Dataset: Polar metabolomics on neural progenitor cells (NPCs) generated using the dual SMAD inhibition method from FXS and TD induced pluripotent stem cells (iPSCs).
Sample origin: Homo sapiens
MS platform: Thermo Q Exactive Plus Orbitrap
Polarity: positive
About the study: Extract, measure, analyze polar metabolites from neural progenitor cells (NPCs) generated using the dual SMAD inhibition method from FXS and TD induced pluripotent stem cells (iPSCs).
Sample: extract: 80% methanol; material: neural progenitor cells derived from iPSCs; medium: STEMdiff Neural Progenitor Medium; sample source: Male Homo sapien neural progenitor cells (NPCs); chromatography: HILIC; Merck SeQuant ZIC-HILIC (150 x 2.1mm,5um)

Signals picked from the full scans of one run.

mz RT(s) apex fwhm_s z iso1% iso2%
606.084 672 1.1e5 12 - - -
168.138 672 5.9e4 92 - - -
278.211 672 5.5e4 20 - - -
340.019 672 4.9e4 14 - - -
286.958 672 4.4e4 9 - - -
124.053 672 4.3e4 16 - - -
417.376 672 4.0e4 22 - - -
313.176 672 3.7e4 12 - - -
123.092 672 3.2e4 7 - - -
120.089 673 3.6e4 42 - - -
106.087 675 5.6e4 137 - - -
122.060 675 4.1e4 17 - - -
171.157 675 4.1e4 24 - - -
120.056 675 4.0e4 58 - - -
194.154 675 3.9e4 26 - - -
101.035 675 3.8e4 9 - - -
96.081 676 4.9e5 225 - - -
483.992 676 4.6e5 12 1 9 -
505.959 676 9.7e4 12 - - -
198.124 676 4.7e4 27 - - -
212.106 676 4.6e4 13 - - -
298.187 678 2.6e5 24 - - -
505.975 678 8.3e4 13 - - -
201.123 678 4.4e4 27 - - -
187.097 678 3.1e4 13 - - -
448.290 679 7.6e4 162 - - -
307.059 679 5.8e4 9 - - -
165.091 679 5.1e4 102 - - -
392.996 679 4.6e4 9 - - -
99.067 679 4.5e4 10 - - -
133.076 679 4.4e4 12 - - -
83.050 679 4.0e4 14 - - -
353.003 681 7.1e4 16 - - -
206.055 681 4.1e4 66 - - -
109.065 681 3.8e4 20 - - -
184.133 681 3.7e4 12 - - -
123.117 681 3.7e4 12 - - -
351.151 682 3.5e5 12 - - -
263.087 682 1.6e5 12 - - -
209.154 682 5.0e4 89 - - -
244.033 682 4.9e4 37 - - -
182.118 682 4.4e4 94 - - -
232.169 682 4.2e4 42 - - -
111.075 682 3.9e4 59 - - -
224.112 682 3.8e4 12 - - -
328.075 684 3.9e5 10 - - -
344.049 684 1.0e5 10 - - -
199.108 684 4.4e4 68 - - -
193.108 684 4.2e4 43 - - -
102.067 685 7.6e4 91 - - -
267.159 685 4.5e4 49 - - -
95.050 685 4.2e4 13 - - -
302.196 685 3.9e4 10 - - -
187.181 685 3.8e4 20 - - -
190.126 685 3.6e4 13 - - -
150.066 685 3.2e4 9 - - -
123.051 685 3.2e4 20 - - -
281.939 686 5.8e4 75 - - -
108.081 686 3.1e4 9 - - -
168.102 688 5.2e4 85 - - -
163.108 688 4.8e4 22 - - -
228.196 688 4.7e4 66 - - -
186.222 688 4.4e4 48 - - -
313.176 688 3.9e4 26 - - -
141.077 688 2.9e4 10 - - -
204.087 689 3.1e4 12 - - -
121.076 691 6.0e4 55 - - -
193.143 691 3.6e4 12 - - -
85.040 691 3.2e4 14 - - -
239.932 692 4.4e4 16 - - -
196.118 692 3.5e4 16 - - -
424.102 694 5.3e5 12 1 14 -
117.074 694 1.2e5 27 - - -
204.007 694 5.6e4 84 - - -
114.128 694 5.2e4 82 - - -
120.089 694 4.1e4 17 - - -
185.128 695 2.1e5 22 - - -
446.084 695 1.8e5 10 - - -
389.345 695 4.7e4 25 - - -
286.958 695 4.2e4 33 - - -
115.087 697 3.2e5 30 - - -
124.112 697 6.0e4 105 - - -
167.082 697 5.1e4 50 - - -
207.138 697 4.9e4 23 - - -
82.066 697 4.5e4 49 - - -
171.076 697 4.1e4 33 - - -
178.098 697 3.8e4 19 - - -
146.118 697 3.7e4 17 - - -
124.053 697 3.1e4 13 - - -
153.066 697 3.0e4 12 - - -
369.249 698 2.6e5 22 1 19 -
466.113 698 5.8e4 9 - - -
236.164 698 4.1e4 26 - - -
278.211 698 4.0e4 20 - - -
208.170 698 3.5e4 17 - - -
140.071 698 3.3e4 13 - - -
306.075 699 1.3e5 14 - - -
181.122 699 5.0e4 85 - - -
328.057 699 4.9e4 7 - - -
122.060 699 4.3e4 16 - - -
121.101 699 3.7e4 29 - - -
297.916 699 3.7e4 13 - - -
303.921 701 7.5e4 72 - - -
158.922 701 5.3e4 72 - - -
183.149 701 4.9e4 52 - - -
125.060 701 4.2e4 23 - - -
164.107 701 3.4e4 20 - - -
216.123 701 3.1e4 26 - - -
201.160 702 4.0e4 9 - - -
213.148 702 3.6e4 26 - - -
144.077 702 3.0e4 9 - - -
147.055 704 4.6e4 16 - - -
400.244 704 3.4e4 16 - - -
175.112 704 3.0e4 14 - - -
357.249 705 1.4e5 22 - - -
200.128 705 4.4e4 58 - - -
164.930 707 2.9e5 72 - - -
300.891 707 1.2e5 56 - - -
280.984 707 9.1e4 75 - - -
179.129 707 8.3e4 32 - - -
362.211 707 4.3e4 32 - - -
185.154 707 3.8e4 29 - - -
271.226 707 3.8e4 39 - - -
142.948 708 6.2e5 79 - - -
262.907 708 1.4e5 76 - - -
127.050 708 4.7e4 86 - - -
171.142 708 3.9e4 6 - - -
250.038 710 1.7e5 16 - - -
189.135 710 1.6e5 22 - - -
171.138 710 4.8e4 55 - - -
142.061 710 3.9e4 59 - - -
142.142 710 3.8e4 16 - - -
197.117 710 3.8e4 19 - - -
99.067 710 3.6e4 10 - - -
284.889 710 3.4e4 22 - - -
325.143 711 3.4e4 6 - - -
405.009 712 9.2e4 12 - - -
603.024 712 6.1e4 10 - - -
598.068 712 5.3e4 7 - - -
267.159 712 4.1e4 23 - - -
352.055 712 3.9e4 14 - - -
563.978 714 7.1e4 16 - - -
194.154 714 4.4e4 23 - - -
115.054 714 4.1e4 58 - - -
190.126 714 3.6e4 23 - - -
144.077 714 3.5e4 9 - - -
523.998 715 3.7e5 16 1 14 -
422.036 715 5.0e4 7 - - -
123.060 715 3.3e4 12 - - -
157.170 717 1.3e5 65 - - -
545.982 717 9.7e4 16 - - -
567.963 717 3.9e4 9 - - -
207.138 717 3.3e4 19 - - -
182.092 717 3.3e4 13 - - -
744.679 718 4.9e4 19 - - -
195.138 718 4.9e4 122 - - -
99.044 718 3.9e4 38 - - -
222.149 718 3.8e4 13 - - -
744.861 720 5.5e4 19 - - -
127.076 720 4.3e4 23 - - -
101.035 720 4.2e4 32 - - -
197.129 720 4.0e4 26 - - -
226.180 720 4.0e4 17 - - -
187.097 720 3.7e4 30 - - -
243.158 721 1.3e5 14 - - -
161.128 721 1.3e5 22 - - -
143.118 721 4.9e4 69 - - -
171.142 721 4.0e4 9 - - -
241.180 721 3.8e4 35 - - -
196.126 721 3.7e4 9 - - -
97.085 721 3.5e4 38 - - -
175.131 721 2.9e4 10 - - -
123.117 723 3.2e4 16 - - -
152.057 723 2.8e4 12 - - -
275.175 724 3.6e4 30 - - -
222.920 725 9.1e4 55 - - -
205.004 727 7.6e4 65 - - -
352.055 727 3.7e4 9 - - -
244.033 728 4.6e4 10 - - -
340.884 728 4.5e4 43 - - -
232.169 728 3.6e4 12 - - -
255.232 728 3.5e4 10 - - -
215.154 730 1.1e5 19 - - -
268.212 730 6.6e4 22 - - -
286.958 730 4.8e4 20 - - -
152.107 730 4.6e4 71 - - -
150.091 730 4.5e4 76 - - -
362.211 730 4.5e4 16 - - -
159.100 730 4.1e4 20 - - -
239.932 730 3.8e4 16 - - -
201.973 731 2.0e5 78 - - -
144.927 731 1.3e5 62 - - -
380.894 731 5.0e4 36 - - -
171.157 731 4.4e4 30 - - -
202.922 731 3.7e4 6 - - -
185.154 731 3.6e4 10 - - -
161.082 731 3.4e4 16 - - -
221.017 733 7.9e4 76 - - -
284.961 733 5.5e4 60 - - -
199.170 733 5.2e4 131 - - -
227.200 733 5.1e4 98 - - -
198.001 733 5.0e4 55 - - -
122.060 733 4.3e4 23 - - -
109.065 733 4.3e4 25 - - -
142.097 733 4.1e4 14 - - -
137.064 734 4.0e5 17 - - -
220.925 734 2.4e5 73 - - -
203.223 734 8.7e4 26 - - -
111.044 734 6.1e4 82 - - -
188.092 734 5.4e4 81 - - -
188.129 734 4.8e4 105 - - -
201.160 734 4.8e4 34 - - -
322.965 734 4.3e4 69 - - -
199.108 734 4.0e4 16 - - -
122.007 735 1.8e5 69 - - -
169.086 735 5.3e4 56 - - -
219.983 735 5.2e4 63 - - -
197.117 735 4.5e4 13 - - -
167.082 737 1.7e5 23 - - -
186.944 737 1.2e5 50 - - -
487.213 737 6.2e4 21 - - -
137.107 737 5.8e4 22 - - -
121.101 737 5.0e4 24 - - -
226.936 737 4.9e4 13 - - -
242.907 738 8.4e4 55 - - -
120.089 738 5.1e4 44 - - -
223.954 740 1.6e5 71 - - -
137.057 740 1.3e5 13 - - -
233.149 740 1.1e5 24 - - -
183.975 740 8.7e4 73 - - -
242.999 740 8.6e4 76 - - -
180.904 740 7.8e4 66 - - -
186.222 740 6.3e4 40 - - -
225.196 740 5.9e4 158 - - -
436.342 740 5.4e4 75 - - -
302.966 740 5.1e4 59 - - -
297.960 740 4.9e4 24 - - -
170.093 740 4.6e4 43 - - -
168.077 740 3.7e4 9 - - -
128.954 741 5.0e5 63 - - -
347.142 741 3.0e5 17 - - -
120.973 741 1.2e5 59 - - -
181.031 741 7.8e4 36 - - -
96.958 741 5.7e4 56 - - -
139.050 741 5.2e4 85 - - -
369.124 741 5.2e4 9 - - -
187.181 741 4.8e4 40 - - -
193.095 741 4.4e4 11 - - -
94.066 743 3.6e5 24 - - -
93.057 743 1.2e5 21 - - -
369.150 743 9.6e4 21 - - -
217.950 743 9.5e4 75 - - -
186.912 743 8.0e4 58 - - -
136.112 743 6.4e4 311 - - -
120.056 743 6.0e4 30 - - -
126.128 743 5.5e4 19 - - -
186.149 743 4.8e4 105 - - -
229.235 743 4.7e4 27 - - -
178.097 743 4.3e4 9 - - -
136.293 744 1.2e5 11 - - -
137.855 744 1.2e5 11 - - -
220.118 744 6.4e4 10 - - -
197.008 744 6.1e4 60 - - -
208.170 744 4.9e4 10 - - -
165.071 744 4.8e4 81 - - -
137.055 745 3.0e5 14 - - -
137.085 745 1.6e5 20 - - -
365.105 745 8.6e4 121 - - -
186.124 745 7.9e4 11 - - -
234.133 745 6.4e4 14 - - -
348.146 745 6.0e4 11 - - -
137.079 747 2.0e5 23 - - -
252.163 747 1.9e5 20 - - -
143.048 747 6.4e4 71 - - -
150.102 747 4.0e4 7 - - -
95.050 747 4.0e4 34 - - -
326.164 748 1.5e5 26 - - -
137.853 748 1.1e5 14 - - -
136.295 748 1.1e5 11 - - -
198.112 748 6.9e4 200 - - -
124.053 748 6.4e4 33 - - -
119.061 748 6.2e4 26 - - -
210.149 748 6.1e4 16 - - -
303.202 748 6.0e4 6 - - -
197.017 748 5.0e4 62 - - -
197.128 748 4.7e4 50 - - -
141.091 748 4.1e4 17 - - -
137.082 750 2.5e5 23 - - -
137.059 750 2.0e5 6 - - -
137.092 750 9.5e4 20 - - -
464.018 750 8.4e4 21 - - -
429.037 750 5.8e4 21 - - -
182.092 750 5.4e4 11 - - -
200.128 750 5.0e4 19 - - -
99.067 750 5.0e4 23 - - -
123.117 750 3.6e4 14 - - -
555.147 751 2.0e5 13 - - -
464.004 751 1.2e5 17 - - -
137.019 751 1.1e5 17 - - -
423.032 751 7.1e4 16 - - -
389.345 751 5.7e4 32 - - -
97.065 751 5.7e4 70 - - -
164.107 751 5.3e4 40 - - -
96.056 751 5.0e4 49 - - -
366.040 753 6.1e5 19 - - -
709.091 753 9.7e4 13 - - -
422.036 753 8.5e4 13 - - -
185.117 753 6.1e4 106 - - -
159.100 753 5.5e4 10 - - -
212.055 754 5.1e5 11 - - -
137.078 754 4.8e5 21 - - -
385.072 754 4.4e5 16 1 25 -
247.184 754 4.0e5 17 - - -
401.050 754 1.3e5 16 - - -
492.182 754 1.2e5 7 - - -
400.054 754 1.1e5 9 - - -
222.040 754 1.0e5 10 - - -
239.106 754 8.4e4 10 - - -
166.050 754 8.2e4 10 - - -
201.123 754 4.7e4 47 - - -
194.045 755 5.3e5 11 1 10 -
687.112 755 4.4e5 13 1 29 -
73.903 755 2.0e5 7 - - -
681.097 755 1.3e5 10 - - -
660.173 755 1.0e5 7 - - -
409.145 755 9.5e4 9 - - -
383.129 755 8.0e4 6 - - -
395.166 755 7.9e4 10 - - -
445.111 755 7.7e4 9 - - -
80.518 755 7.2e4 7 - - -
763.092 755 6.1e4 11 - - -
147.055 755 4.7e4 6 - - -
258.061 757 5.4e5 13 1 11 -
240.050 757 2.2e5 10 - - -
382.014 757 1.0e5 19 - - -
176.034 757 9.8e4 7 - - -
310.087 757 8.1e4 13 - - -
150.027 757 6.1e4 154 - - -
213.094 757 6.0e4 30 - - -
199.176 757 5.6e4 13 - - -
121.076 757 5.3e4 13 - - -
257.153 757 5.2e4 17 - - -
247.178 757 5.0e4 14 - - -
211.169 757 4.7e4 16 - - -
123.044 757 4.4e4 11 - - -
191.103 758 5.2e5 20 - - -
425.140 758 1.5e5 10 - - -
703.081 758 9.8e4 11 - - -
421.181 758 8.2e4 9 - - -
448.290 758 7.1e4 64 - - -
152.107 758 6.0e4 33 - - -
91.030 758 5.9e4 54 - - -
154.123 758 5.1e4 40 - - -
173.128 760 1.5e5 23 - - -
442.023 760 1.2e5 19 - - -
490.152 760 9.4e4 14 - - -
150.091 760 4.9e4 57 - - -
129.102 761 4.6e5 23 - - -
407.054 761 1.5e5 20 - - -
388.022 761 1.4e5 20 - - -
118.069 761 6.0e4 192 - - -
194.154 761 5.3e4 41 - - -
182.118 761 5.3e4 57 - - -
193.108 761 5.0e4 20 - - -
107.086 761 4.3e4 52 - - -
75.094 761 4.1e4 10 - - -
358.200 763 1.3e5 10 - - -
148.110 763 1.2e5 17 - - -
250.051 763 7.7e4 22 - - -
174.112 763 4.8e4 29 - - -
232.169 763 4.3e4 13 - - -
251.135 764 7.6e4 17 - - -
315.272 764 5.8e4 36 - - -
120.056 764 5.8e4 22 - - -
236.164 764 4.6e4 17 - - -
125.060 764 4.3e4 30 - - -
191.077 765 3.4e5 14 - - -
210.109 765 1.2e5 22 - - -
267.059 765 8.0e4 17 - - -
284.961 765 5.5e4 30 - - -
226.086 765 4.7e4 10 - - -
133.076 765 4.7e4 24 - - -
289.053 765 4.6e4 6 - - -
267.159 765 4.6e4 7 - - -
251.185 765 4.0e4 9 - - -
169.095 767 3.7e5 13 - - -
209.075 767 1.4e5 14 - - -
231.069 767 7.5e4 16 - - -
249.067 767 7.4e4 16 - - -
144.077 767 5.3e4 16 - - -
289.041 768 7.0e4 20 - - -
115.054 768 5.2e4 27 - - -
141.091 768 5.1e4 26 - - -
83.050 768 3.5e4 9 - - -
221.149 770 4.9e4 7 - - -
213.148 770 3.3e4 6 - - -
104.107 771 2.1e5 17 - - -
714.641 771 6.2e4 10 - - -
214.253 771 5.8e4 29 - - -
211.169 771 3.5e4 9 - - -
